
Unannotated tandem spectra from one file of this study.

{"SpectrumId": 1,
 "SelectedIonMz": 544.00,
 "mass": [41.000, 43.000, 45.000, 55.000, 57.000, 59.000, 69.000, 71.000, 73.000, 74.000, 75.000, 97.000, 117.000, 131.000, 133.000, 147.000, 148.000, 149.000, 207.000, 208.000, 221.000, 222.000, 223.000, 265.000, 267.000, 281.000, 282.000, 283.000, 295.000, 327.000, 341.000, 355.000, 356.000, 357.000, 429.000, 430.000],
 "int": [3, 5, 2, 2, 4, 2, 1, 1, 100, 9, 3, 1, 1, 1, 2, 26, 4, 2, 7, 2, 15, 3, 2, 1, 2, 11, 3, 2, 3, 1, 3, 10, 4, 2, 3, 1]}

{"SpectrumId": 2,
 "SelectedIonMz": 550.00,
 "mass": [43.000, 45.000, 62.000, 69.000, 77.000, 78.000],
 "int": [1, 22, 2, 5, 100, 1]}

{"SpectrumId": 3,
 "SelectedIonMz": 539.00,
 "mass": [43.000, 44.000, 45.000, 50.000, 51.000, 52.000, 54.000, 58.000, 59.000, 62.000, 63.000, 64.000, 65.000, 72.000, 73.000, 74.000, 77.000, 81.000, 87.000, 89.000, 91.000, 93.000, 102.000, 103.000, 115.000, 116.000, 117.000, 118.000, 119.000, 120.000, 125.000, 129.000, 131.000, 132.000, 133.000, 134.000],
 "int": [54, 23, 10, 11, 21, 5, 6, 9, 73, 4, 18, 10, 17, 8, 5, 10, 15, 7, 5, 4, 49, 6, 6, 6, 29, 9, 69, 7, 100, 9, 14, 5, 13, 18, 9, 33]}

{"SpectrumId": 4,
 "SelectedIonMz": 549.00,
 "mass": [40.000, 42.000, 43.000, 44.000, 45.000, 47.000, 50.000, 51.000, 62.000, 63.000, 64.000, 65.000, 67.000, 69.000, 72.000, 76.000, 78.000, 89.000, 90.000, 91.000, 93.000, 94.000, 100.000, 103.000, 104.000, 105.000, 106.000, 109.000, 115.000, 116.000, 117.000, 119.000, 134.000, 135.000, 137.000, 147.000],
 "int": [5, 8, 11, 15, 4, 8, 8, 24, 9, 15, 8, 25, 11, 16, 43, 4, 5, 14, 19, 100, 5, 6, 25, 8, 6, 20, 9, 12, 10, 11, 35, 49, 43, 6, 6, 7]}

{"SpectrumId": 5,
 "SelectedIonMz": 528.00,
 "mass": [43.000, 45.000, 47.000, 59.000, 61.000, 67.000, 71.000, 74.000, 76.000, 77.000, 79.000, 82.000],
 "int": [9, 41, 1, 3, 1, 2, 8, 6, 1, 100, 1, 1]}

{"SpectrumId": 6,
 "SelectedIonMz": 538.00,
 "mass": [53.000, 58.000, 59.000, 73.000, 85.000, 105.000, 115.000, 117.000, 129.000, 131.000, 132.000, 133.000, 135.000, 141.000, 147.000, 148.000, 149.000, 159.000, 167.000, 176.000, 191.000, 193.000, 207.000, 208.000, 209.000, 221.000, 222.000, 223.000, 267.000, 268.000, 281.000, 295.000, 309.000, 325.000, 327.000, 341.000],
 "int": [2, 3, 3, 100, 2, 2, 2, 4, 2, 2, 2, 6, 2, 4, 28, 3, 2, 2, 3, 2, 3, 4, 18, 2, 2, 38, 7, 7, 10, 2, 4, 5, 2, 3, 2, 7]}

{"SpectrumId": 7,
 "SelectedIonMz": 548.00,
 "mass": [47.000, 50.000, 51.000, 53.000, 57.000, 62.000, 63.000, 64.000, 65.000, 66.000, 75.000, 76.000, 77.000, 91.000, 93.000, 94.000, 97.000, 99.000, 104.000, 105.000, 106.000, 111.000, 115.000, 116.000, 120.000, 121.000, 122.000, 123.000, 126.000, 133.000, 134.000, 135.000, 191.000, 207.000, 208.000, 209.000],
 "int": [7, 15, 9, 10, 6, 11, 19, 5, 48, 18, 4, 28, 5, 7, 33, 5, 9, 36, 16, 32, 5, 4, 4, 8, 4, 96, 100, 7, 12, 6, 8, 7, 5, 26, 7, 9]}

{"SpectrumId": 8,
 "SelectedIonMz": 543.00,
 "mass": [41.000, 43.000, 50.000, 51.000, 52.000, 53.000, 54.000, 55.000, 62.000, 63.000, 65.000, 66.000, 67.000, 71.000, 72.000, 73.000, 77.000, 78.000, 79.000, 80.000, 81.000, 89.000, 90.000, 91.000, 92.000, 93.000, 99.000, 103.000, 104.000, 105.000, 106.000, 114.000, 117.000, 118.000, 119.000, 132.000],
 "int": [11, 16, 16, 39, 11, 9, 9, 4, 4, 8, 15, 4, 17, 10, 44, 4, 60, 25, 46, 9, 4, 4, 5, 15, 5, 6, 5, 25, 100, 42, 6, 12, 7, 4, 3, 6]}

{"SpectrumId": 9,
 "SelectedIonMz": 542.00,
 "mass": [63.000, 72.000, 76.000, 82.000, 83.000, 84.000, 86.000, 88.000, 89.000, 92.000, 95.000, 96.000, 97.000, 109.000, 111.000, 112.000, 119.000, 120.000, 124.000, 135.000, 139.000, 145.000, 150.000, 151.000, 152.000, 175.000, 176.000, 177.000, 178.000, 179.000, 180.000, 182.000, 217.000, 223.000, 237.000, 247.000],
 "int": [12, 4, 26, 3, 17, 15, 4, 12, 13, 3, 24, 3, 49, 4, 16, 3, 4, 6, 3, 8, 3, 2, 10, 6, 15, 4, 23, 10, 100, 17, 4, 3, 2, 5, 3, 4]}

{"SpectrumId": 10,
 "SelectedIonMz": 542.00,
 "mass": [41.000, 42.000, 44.000, 57.000, 58.000, 68.000, 69.000, 70.000, 71.000, 75.000, 81.000, 91.000, 96.000, 97.000, 98.000, 99.000, 126.000, 133.000, 135.000, 165.000, 177.000, 191.000, 193.000, 194.000, 207.000, 208.000, 209.000, 249.000, 265.000, 267.000, 281.000, 282.000, 283.000, 295.000, 296.000, 297.000],
 "int": [26, 74, 44, 9, 11, 9, 25, 12, 6, 6, 6, 7, 9, 18, 64, 100, 12, 22, 6, 6, 7, 21, 24, 6, 71, 13, 15, 8, 8, 17, 42, 11, 6, 26, 8, 5]}

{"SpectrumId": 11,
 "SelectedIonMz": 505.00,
 "mass": [43.000, 45.000, 47.000, 56.000, 57.000, 59.000, 61.000, 75.000, 77.000, 79.000, 83.000, 91.000, 92.000, 93.000, 97.000, 99.000, 101.000, 103.000, 105.000, 109.000, 115.000, 116.000, 117.000, 121.000, 122.000, 123.000, 129.000, 130.000, 131.000, 133.000, 136.000, 137.000, 145.000, 146.000, 159.000, 193.000],
 "int": [41, 15, 12, 28, 19, 8, 5, 33, 34, 8, 19, 28, 5, 37, 6, 4, 39, 19, 6, 7, 6, 40, 16, 46, 9, 8, 100, 16, 6, 5, 9, 4, 6, 7, 6, 13]}

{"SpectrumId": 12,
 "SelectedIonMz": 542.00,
 "mass": [43.000, 44.000, 45.000, 46.000, 58.000, 59.000, 60.000, 61.000, 62.000, 63.000, 69.000, 75.000, 76.000, 77.000, 78.000, 79.000, 147.000],
 "int": [4, 3, 43, 2, 13, 5, 3, 3, 5, 3, 4, 8, 4, 100, 7, 2, 2]}

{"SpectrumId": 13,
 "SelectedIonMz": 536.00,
 "mass": [47.000, 55.000, 65.000, 67.000, 70.000, 75.000, 81.000, 83.000, 86.000, 91.000, 93.000, 94.000, 95.000, 96.000, 99.000, 100.000, 107.000, 108.000, 109.000, 111.000, 123.000, 125.000, 139.000, 193.000, 207.000],
 "int": [4, 7, 2, 52, 1, 22, 11, 8, 1, 3, 100, 6, 31, 4, 6, 8, 4, 80, 12, 2, 5, 3, 1, 1, 7]}

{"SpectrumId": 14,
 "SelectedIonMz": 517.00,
 "mass": [41.000, 42.000, 43.000, 50.000, 51.000, 52.000, 53.000, 54.000, 57.000, 63.000, 65.000, 66.000, 70.000, 73.000, 74.000, 77.000, 78.000, 79.000, 81.000, 83.000, 89.000, 91.000, 92.000, 93.000, 103.000, 105.000, 107.000, 109.000, 110.000, 113.000, 115.000, 119.000, 120.000, 134.000, 267.000, 355.000],
 "int": [6, 25, 13, 5, 17, 7, 22, 4, 7, 5, 18, 5, 21, 20, 2, 26, 8, 48, 38, 5, 2, 100, 89, 7, 3, 5, 8, 8, 2, 10, 2, 18, 2, 6, 5, 2]}

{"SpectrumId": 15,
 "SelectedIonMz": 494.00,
 "mass": [41.000, 43.000, 45.000, 48.000, 49.000, 50.000, 51.000, 52.000, 53.000, 57.000, 58.000, 62.000, 63.000, 65.000, 70.000, 74.000, 75.000, 77.000, 78.000, 79.000, 89.000, 91.000, 98.000, 102.000, 103.000, 105.000, 106.000, 143.000],
 "int": [3, 66, 3, 1, 3, 10, 16, 4, 5, 9, 5, 2, 5, 11, 2, 4, 2, 12, 3, 8, 6, 100, 1, 1, 5, 3, 20, 2]}

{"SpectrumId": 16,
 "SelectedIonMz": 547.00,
 "mass": [44.000, 59.000, 61.000, 70.000, 71.000, 73.000, 81.000, 86.000, 98.000, 99.000, 103.000, 113.000, 118.000, 119.000, 125.000, 126.000, 134.000, 163.000, 177.000, 179.000, 191.000, 192.000, 205.000, 207.000, 235.000, 249.000, 250.000, 251.000, 252.000, 265.000, 266.000, 267.000, 268.000, 269.000, 270.000, 281.000],
 "int": [6, 9, 2, 2, 3, 13, 4, 4, 26, 2, 3, 2, 3, 4, 1, 9, 3, 3, 6, 1, 12, 4, 3, 5, 2, 8, 2, 9, 2, 10, 3, 100, 26, 15, 2, 4]}

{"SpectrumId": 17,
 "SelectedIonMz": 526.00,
 "mass": [43.000, 45.000, 51.000, 53.000, 59.000, 65.000, 67.000, 73.000, 74.000, 75.000, 77.000, 79.000, 91.000, 93.000, 103.000, 105.000, 109.000, 115.000, 119.000, 121.000, 123.000, 129.000, 133.000, 141.000, 147.000, 148.000, 156.000, 189.000, 207.000, 223.000, 267.000, 281.000, 325.000, 341.000, 355.000, 356.000],
 "int": [2, 9, 2, 2, 15, 3, 2, 100, 5, 9, 5, 3, 9, 5, 2, 6, 3, 4, 5, 4, 3, 5, 5, 4, 7, 2, 3, 3, 4, 4, 5, 2, 3, 4, 5, 2]}

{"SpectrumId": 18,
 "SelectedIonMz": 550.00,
 "mass": [45.000, 59.000, 73.000, 74.000, 75.000, 79.000, 84.000, 91.000, 97.000, 111.000, 133.000, 147.000, 148.000, 149.000, 193.000, 207.000, 221.000, 223.000, 267.000, 281.000, 282.000, 327.000, 355.000, 356.000, 401.000, 415.000, 461.000, 475.000],
 "int": [5, 2, 100, 8, 5, 1, 1, 1, 3, 1, 2, 15, 3, 2, 2, 2, 4, 1, 3, 5, 1, 2, 3, 1, 1, 1, 1, 1]}

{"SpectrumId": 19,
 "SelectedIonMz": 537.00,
 "mass": [40.000, 42.000, 43.000, 50.000, 51.000, 52.000, 61.000, 62.000, 63.000, 64.000, 65.000, 66.000, 71.000, 72.000, 77.000, 78.000, 79.000, 86.000, 89.000, 91.000, 92.000, 93.000, 94.000, 98.000, 99.000, 103.000, 104.000, 105.000, 106.000, 107.000, 109.000, 115.000, 120.000, 133.000],
 "int": [1, 3, 15, 8, 4, 1, 2, 3, 12, 3, 16, 16, 2, 2, 11, 4, 20, 4, 2, 15, 4, 8, 27, 3, 4, 11, 4, 100, 7, 1, 1, 4, 24, 1]}

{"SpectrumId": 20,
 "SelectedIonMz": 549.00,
 "mass": [55.000, 68.000, 73.000, 74.000, 83.000, 84.000, 91.000, 95.000, 98.000, 99.000, 113.000, 127.000, 147.000, 148.000, 149.000, 177.000, 191.000, 193.000, 207.000, 209.000, 221.000, 222.000, 223.000, 251.000, 265.000, 267.000, 281.000, 283.000, 295.000, 296.000, 297.000, 327.000, 341.000, 355.000, 356.000, 369.000],
 "int": [9, 3, 100, 5, 4, 3, 3, 3, 5, 3, 3, 3, 37, 7, 6, 4, 5, 2, 17, 2, 36, 9, 8, 3, 2, 4, 15, 4, 11, 4, 2, 4, 3, 4, 3, 4]}

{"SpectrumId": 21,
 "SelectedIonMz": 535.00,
 "mass": [41.000, 42.000, 43.000, 50.000, 51.000, 52.000, 53.000, 54.000, 55.000, 56.000, 57.000, 62.000, 63.000, 65.000, 69.000, 70.000, 71.000, 77.000, 78.000, 79.000, 83.000, 84.000, 85.000, 89.000, 91.000, 92.000, 97.000, 98.000, 99.000, 100.000, 105.000, 112.000, 115.000, 120.000, 121.000, 207.000],
 "int": [28, 4, 46, 6, 9, 3, 2, 2, 8, 27, 31, 2, 6, 18, 4, 5, 4, 5, 6, 1, 2, 2, 12, 3, 100, 8, 2, 2, 1, 1, 2, 2, 1, 11, 1, 4]}

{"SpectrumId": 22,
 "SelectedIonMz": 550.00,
 "mass": [43.000, 45.000, 57.000, 59.000, 71.000, 73.000, 74.000, 75.000, 81.000, 85.000, 91.000, 95.000, 104.000, 107.000, 115.000, 116.000, 117.000, 125.000, 128.000, 129.000, 131.000, 135.000, 147.000, 178.000, 207.000, 209.000, 221.000, 281.000, 282.000, 327.000, 341.000, 342.000, 355.000, 401.000, 429.000, 430.000],
 "int": [7, 2, 2, 2, 2, 100, 9, 5, 2, 2, 1, 2, 1, 3, 2, 1, 2, 1, 1, 1, 1, 17, 14, 1, 4, 3, 7, 2, 1, 1, 2, 1, 3, 1, 5, 1]}

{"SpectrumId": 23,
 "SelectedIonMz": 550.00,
 "mass": [45.000, 59.000, 63.000, 68.000, 69.000, 70.000, 73.000, 74.000, 75.000, 77.000, 85.000, 93.000, 126.000, 133.000, 147.000, 148.000, 155.000, 156.000, 163.000, 193.000, 237.000, 253.000, 297.000, 325.000, 326.000, 327.000, 328.000, 329.000, 341.000, 342.000, 343.000, 401.000, 402.000, 415.000, 417.000],
 "int": [9, 4, 1, 2, 4, 1, 100, 9, 5, 1, 2, 2, 2, 1, 2, 1, 1, 2, 2, 2, 1, 2, 1, 2, 2, 18, 5, 4, 6, 2, 1, 3, 1, 3, 1]}

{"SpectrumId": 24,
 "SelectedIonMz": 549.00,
 "mass": [42.000, 43.000, 50.000, 51.000, 52.000, 53.000, 55.000, 56.000, 62.000, 63.000, 65.000, 66.000, 68.000, 70.000, 74.000, 76.000, 77.000, 78.000, 86.000, 89.000, 90.000, 91.000, 93.000, 95.000, 99.000, 102.000, 103.000, 104.000, 110.000, 111.000, 115.000, 116.000, 117.000, 118.000, 119.000, 133.000],
 "int": [23, 21, 27, 42, 7, 7, 11, 17, 9, 15, 20, 7, 20, 8, 10, 3, 44, 55, 4, 11, 3, 37, 14, 8, 32, 6, 77, 4, 16, 5, 37, 9, 84, 100, 8, 3]}

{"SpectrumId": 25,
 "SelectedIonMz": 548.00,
 "mass": [41.000, 45.000, 55.000, 59.000, 66.000, 67.000, 69.000, 70.000, 73.000, 74.000, 75.000, 83.000, 117.000, 131.000, 133.000, 147.000, 148.000, 149.000, 191.000, 193.000, 205.000, 207.000, 208.000, 249.000, 250.000, 251.000, 265.000, 266.000, 267.000, 281.000, 282.000, 283.000, 284.000, 369.000, 370.000, 371.000],
 "int": [2, 17, 3, 20, 2, 1, 2, 2, 100, 8, 5, 4, 3, 2, 3, 70, 11, 5, 4, 2, 1, 7, 2, 6, 1, 2, 7, 2, 2, 49, 14, 8, 2, 9, 3, 2]}

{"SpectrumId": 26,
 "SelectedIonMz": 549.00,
 "mass": [40.000, 41.000, 42.000, 43.000, 45.000, 55.000, 56.000, 59.000, 71.000, 73.000, 81.000, 87.000, 103.000, 105.000, 110.000, 118.000, 119.000, 126.000, 128.000, 133.000, 179.000, 193.000, 207.000, 223.000, 237.000, 251.000, 252.000, 253.000, 267.000, 268.000, 269.000, 309.000, 327.000, 328.000, 329.000, 341.000],
 "int": [6, 20, 11, 13, 7, 10, 7, 11, 6, 100, 7, 8, 6, 6, 6, 9, 9, 28, 7, 9, 8, 16, 7, 6, 6, 19, 5, 7, 76, 18, 14, 9, 23, 9, 6, 9]}

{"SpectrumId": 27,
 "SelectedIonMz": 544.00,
 "mass": [40.000, 41.000, 47.000, 49.000, 50.000, 52.000, 53.000, 54.000, 59.000, 61.000, 63.000, 65.000, 66.000, 68.000, 81.000, 83.000, 85.000, 86.000, 91.000, 93.000, 97.000, 103.000, 104.000, 109.000, 110.000, 115.000, 117.000, 123.000, 124.000, 125.000, 129.000, 148.000, 149.000, 193.000, 269.000, 281.000],
 "int": [4, 7, 3, 3, 11, 15, 31, 4, 4, 5, 7, 11, 3, 4, 55, 8, 3, 12, 6, 5, 6, 3, 9, 100, 6, 6, 4, 6, 86, 6, 4, 7, 19, 3, 3, 4]}

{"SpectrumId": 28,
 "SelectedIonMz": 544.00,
 "mass": [41.000, 50.000, 51.000, 52.000, 62.000, 63.000, 65.000, 68.000, 73.000, 74.000, 75.000, 77.000, 78.000, 79.000, 89.000, 91.000, 92.000, 103.000, 105.000, 106.000, 115.000, 116.000, 117.000, 118.000, 119.000, 128.000, 129.000, 131.000, 132.000, 141.000, 142.000, 143.000, 145.000, 160.000, 267.000, 355.000],
 "int": [21, 16, 35, 9, 11, 24, 28, 9, 100, 16, 16, 34, 8, 8, 15, 88, 24, 13, 52, 18, 77, 23, 83, 74, 32, 18, 14, 83, 16, 33, 34, 8, 55, 52, 17, 8]}

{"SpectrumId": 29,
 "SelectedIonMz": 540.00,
 "mass": [45.000, 73.000, 74.000, 75.000, 87.000, 96.000, 131.000, 133.000, 147.000, 148.000, 149.000, 193.000, 207.000, 208.000, 209.000, 221.000, 222.000, 223.000, 267.000, 281.000, 282.000, 283.000, 295.000, 327.000, 341.000, 342.000, 355.000, 356.000, 357.000, 369.000, 429.000, 430.000, 431.000],
 "int": [1, 100, 7, 3, 1, 1, 1, 2, 27, 5, 2, 1, 9, 1, 1, 18, 3, 2, 3, 10, 3, 2, 3, 1, 2, 1, 9, 3, 2, 1, 5, 2, 1]}

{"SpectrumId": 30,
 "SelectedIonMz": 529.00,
 "mass": [41.000, 43.000, 54.000, 55.000, 63.000, 67.000, 68.000, 69.000, 81.000, 82.000, 83.000, 84.000, 87.000, 95.000, 96.000, 97.000, 106.000, 111.000, 115.000, 125.000, 126.000, 128.000, 129.000, 130.000, 143.000, 152.000, 153.000, 154.000, 158.000, 165.000, 167.000, 168.000, 193.000, 267.000, 281.000, 309.000],
 "int": [44, 14, 11, 61, 27, 40, 12, 22, 31, 17, 47, 100, 71, 15, 14, 63, 29, 14, 26, 14, 24, 27, 29, 12, 36, 27, 28, 11, 12, 29, 68, 78, 13, 35, 11, 38]}

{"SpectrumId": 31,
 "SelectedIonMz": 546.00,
 "mass": [51.000, 73.000, 74.000, 77.000, 79.000, 91.000, 96.000, 98.000, 103.000, 105.000, 115.000, 119.000, 128.000, 133.000, 135.000, 136.000, 145.000, 147.000, 165.000, 181.000, 197.000, 207.000, 209.000, 210.000, 221.000, 222.000, 223.000, 267.000, 281.000, 287.000, 288.000, 302.000, 341.000, 342.000, 355.000, 429.000],
 "int": [4, 100, 8, 8, 4, 5, 5, 7, 10, 24, 8, 6, 3, 4, 4, 7, 4, 28, 6, 4, 6, 17, 18, 3, 20, 5, 5, 4, 14, 21, 5, 10, 4, 3, 12, 6]}

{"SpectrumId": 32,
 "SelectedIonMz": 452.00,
 "mass": [45.000, 46.000, 47.000, 59.000, 61.000, 62.000, 63.000, 75.000, 76.000, 77.000, 78.000, 79.000],
 "int": [24, 2, 2, 3, 2, 5, 2, 1, 2, 100, 5, 3]}

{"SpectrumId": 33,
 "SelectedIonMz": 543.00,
 "mass": [41.000, 42.000, 43.000, 50.000, 51.000, 52.000, 53.000, 54.000, 55.000, 56.000, 57.000, 59.000, 64.000, 65.000, 67.000, 68.000, 69.000, 81.000, 82.000, 83.000, 84.000, 85.000, 90.000, 91.000, 96.000, 97.000, 98.000, 109.000, 111.000, 116.000, 117.000, 119.000, 133.000, 139.000, 140.000, 151.000],
 "int": [57, 16, 13, 4, 7, 3, 14, 7, 68, 24, 9, 2, 2, 5, 17, 10, 25, 5, 14, 57, 100, 7, 2, 5, 3, 13, 5, 2, 7, 2, 3, 4, 4, 6, 6, 2]}

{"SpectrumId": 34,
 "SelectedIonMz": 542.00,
 "mass": [42.000, 50.000, 51.000, 53.000, 54.000, 55.000, 57.000, 63.000, 65.000, 67.000, 73.000, 77.000, 78.000, 79.000, 81.000, 83.000, 89.000, 91.000, 92.000, 97.000, 103.000, 104.000, 105.000, 115.000, 116.000, 117.000, 118.000, 127.000, 128.000, 129.000, 130.000, 131.000, 145.000, 158.000, 160.000, 161.000],
 "int": [13, 17, 13, 16, 26, 35, 16, 15, 27, 29, 14, 10, 15, 12, 19, 11, 20, 100, 30, 16, 18, 55, 44, 58, 26, 87, 70, 10, 20, 26, 11, 66, 61, 11, 56, 12]}

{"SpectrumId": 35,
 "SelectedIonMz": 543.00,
 "mass": [41.000, 43.000, 55.000, 56.000, 57.000, 67.000, 69.000, 70.000, 71.000, 73.000, 77.000, 79.000, 81.000, 83.000, 91.000, 93.000, 95.000, 97.000, 105.000, 107.000, 111.000, 112.000, 117.000, 119.000, 121.000, 129.000, 131.000, 133.000, 145.000, 147.000, 149.000, 161.000, 207.000, 221.000, 281.000, 355.000],
 "int": [46, 38, 43, 11, 31, 15, 13, 16, 15, 100, 6, 13, 13, 16, 14, 11, 14, 7, 17, 10, 9, 9, 5, 9, 5, 37, 8, 10, 9, 33, 6, 5, 8, 10, 14, 8]}

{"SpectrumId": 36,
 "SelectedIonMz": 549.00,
 "mass": [43.000, 55.000, 57.000, 61.000, 69.000, 73.000, 74.000, 75.000, 81.000, 83.000, 93.000, 97.000, 107.000, 109.000, 111.000, 113.000, 133.000, 147.000, 148.000, 149.000, 191.000, 193.000, 207.000, 208.000, 221.000, 222.000, 223.000, 267.000, 281.000, 282.000, 283.000, 295.000, 341.000, 355.000, 356.000, 429.000],
 "int": [5, 3, 4, 2, 2, 100, 8, 2, 4, 5, 2, 3, 2, 2, 2, 2, 3, 27, 5, 2, 3, 4, 10, 3, 19, 3, 3, 3, 12, 3, 2, 2, 5, 7, 2, 3]}

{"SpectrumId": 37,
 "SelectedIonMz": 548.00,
 "mass": [41.000, 43.000, 55.000, 56.000, 57.000, 60.000, 65.000, 67.000, 69.000, 70.000, 71.000, 72.000, 76.000, 81.000, 85.000, 91.000, 93.000, 99.000, 100.000, 107.000, 110.000, 115.000, 121.000, 124.000, 128.000, 129.000, 141.000, 142.000, 148.000, 152.000, 153.000, 155.000, 156.000, 166.000, 281.000, 327.000],
 "int": [59, 24, 49, 13, 11, 14, 5, 17, 31, 9, 11, 8, 4, 6, 6, 5, 20, 6, 100, 9, 4, 9, 5, 5, 6, 7, 31, 6, 4, 5, 6, 11, 27, 7, 10, 10]}

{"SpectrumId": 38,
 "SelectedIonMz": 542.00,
 "mass": [41.000, 43.000, 50.000, 51.000, 56.000, 57.000, 58.000, 59.000, 62.000, 63.000, 65.000, 69.000, 77.000, 78.000, 79.000, 86.000, 87.000, 89.000, 91.000, 97.000, 103.000, 104.000, 105.000, 115.000, 117.000, 119.000, 120.000, 126.000, 133.000, 134.000, 139.000, 154.000, 177.000, 193.000, 207.000, 209.000],
 "int": [17, 7, 12, 25, 10, 9, 9, 24, 5, 16, 10, 15, 21, 18, 8, 4, 4, 14, 44, 8, 27, 20, 18, 14, 12, 100, 7, 6, 19, 4, 9, 19, 4, 11, 12, 9]}

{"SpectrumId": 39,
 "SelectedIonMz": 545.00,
 "mass": [60.000, 67.000, 75.000, 76.000, 77.000, 79.000, 82.000, 89.000, 91.000, 93.000, 94.000, 95.000, 97.000, 103.000, 104.000, 105.000, 107.000, 109.000, 110.000, 115.000, 117.000, 119.000, 121.000, 133.000, 134.000, 135.000, 136.000, 137.000, 149.000, 151.000, 177.000, 191.000, 192.000, 193.000, 207.000, 209.000],
 "int": [8, 7, 21, 3, 16, 10, 20, 9, 25, 8, 5, 22, 9, 3, 3, 7, 4, 10, 6, 3, 6, 15, 5, 17, 9, 100, 9, 10, 6, 17, 8, 4, 4, 11, 15, 16]}

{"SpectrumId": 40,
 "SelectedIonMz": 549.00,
 "mass": [43.000, 47.000, 51.000, 53.000, 54.000, 67.000, 68.000, 75.000, 78.000, 79.000, 82.000, 89.000, 91.000, 92.000, 93.000, 94.000, 95.000, 104.000, 109.000, 112.000, 114.000, 117.000, 119.000, 121.000, 124.000, 126.000, 133.000, 134.000, 135.000, 136.000, 137.000, 149.000, 151.000, 164.000, 177.000, 244.000],
 "int": [40, 1, 10, 18, 42, 41, 31, 3, 1, 10, 21, 1, 7, 6, 25, 9, 3, 3, 3, 2, 11, 2, 12, 15, 4, 6, 8, 4, 100, 15, 6, 14, 20, 2, 12, 1]}
